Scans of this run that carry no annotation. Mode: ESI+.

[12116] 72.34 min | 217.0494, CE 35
{"ions": [[202.005, 100], [202.978, 61], [172.994, 13], [173.990, 9]]}

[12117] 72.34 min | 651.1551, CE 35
{"ions": [[271.064, 100], [519.066, 62], [565.185, 6], [433.143, 4]]}

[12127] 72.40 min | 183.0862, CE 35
{"ions": [[164.972, 100], [146.989, 62], [129.038, 12], [68.918, 5], [141.841, 4]]}

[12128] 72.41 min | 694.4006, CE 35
{"ions": [[676.627, 100], [482.286, 84], [453.313, 69], [497.411, 55], [675.514, 55], [481.376, 40], [504.450, 38], [659.364, 29], [595.953, 26], [353.168, 23], [550.375, 19], [505.299, 17], [596.676, 17], [639.351, 16], [580.377, 15], [535.517, 14], [576.244, 14], [633.838, 12], [508.189, 12], [405.354, 11], [686.033, 11], [644.860, 11], [483.331, 10], [317.167, 9], [658.369, 9], [547.198, 9], [386.214, 8], [465.085, 8]]}

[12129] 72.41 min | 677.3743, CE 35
{"ions": [[658.957, 100], [635.106, 85], [514.771, 68], [619.237, 65], [335.323, 56], [617.059, 54], [658.044, 53], [645.167, 49], [631.364, 46], [596.927, 42], [269.058, 40], [433.145, 39], [515.501, 39], [599.751, 36], [494.491, 35], [516.346, 35], [263.138, 34], [659.563, 34], [435.247, 33], [464.284, 29], [591.640, 27], [577.306, 26], [597.949, 26], [660.838, 26], [530.406, 25], [601.380, 25], [603.344, 24], [481.213, 23]]}

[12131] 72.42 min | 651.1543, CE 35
{"ions": [[271.060, 100], [519.128, 65], [565.125, 5], [433.088, 4]]}

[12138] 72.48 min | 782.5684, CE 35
{"ions": [[502.320, 100], [520.405, 48], [455.290, 9], [684.644, 8], [716.459, 6], [560.504, 6], [639.549, 5], [399.250, 5], [675.192, 5], [293.230, 4], [599.432, 4], [766.798, 4], [450.845, 4]]}

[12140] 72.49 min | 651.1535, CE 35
{"ions": [[271.100, 100], [519.105, 60], [565.199, 7], [433.142, 7]]}

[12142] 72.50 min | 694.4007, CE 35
{"ions": [[676.459, 100], [482.179, 88], [481.174, 82], [353.420, 57], [453.450, 54], [385.341, 51], [659.301, 46], [532.581, 42], [454.424, 41], [595.738, 39], [312.156, 34], [576.355, 29], [497.405, 25], [337.368, 23], [613.302, 19], [480.238, 18], [537.855, 17], [517.580, 17], [311.237, 15], [649.856, 14], [405.466, 14], [580.505, 13], [675.684, 13], [677.352, 12], [505.996, 12], [514.951, 11], [437.381, 11], [335.277, 10]]}

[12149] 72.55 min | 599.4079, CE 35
{"ions": [[507.360, 100], [581.430, 52], [221.118, 17], [441.380, 7], [563.555, 7], [377.247, 7], [364.229, 5], [281.199, 5], [489.359, 5], [247.274, 4], [493.449, 4]]}

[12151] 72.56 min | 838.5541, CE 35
{"ions": [[313.299, 100], [541.279, 85], [575.537, 77], [337.337, 39], [565.426, 32], [803.419, 27], [821.297, 8], [467.271, 7], [785.545, 7], [733.142, 6], [331.344, 6], [520.006, 6], [564.239, 5], [610.374, 4], [622.917, 4]]}

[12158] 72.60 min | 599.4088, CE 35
{"ions": [[507.346, 100], [581.390, 46], [221.054, 11], [563.519, 9], [441.310, 6], [377.290, 5], [281.186, 5], [391.477, 4], [233.220, 4], [364.306, 4], [209.053, 4]]}

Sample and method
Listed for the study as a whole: Petroselinum crispum, blank sample
MS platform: LTQ-FT (Thermo Fisher Scientific)
Sample: tissue: shoot; treatment: greenhouse grown, 34S labeled; cultivar: Paramount; organism: Petroselinum crispum
Project: LC-MS analysis of parsley
Repository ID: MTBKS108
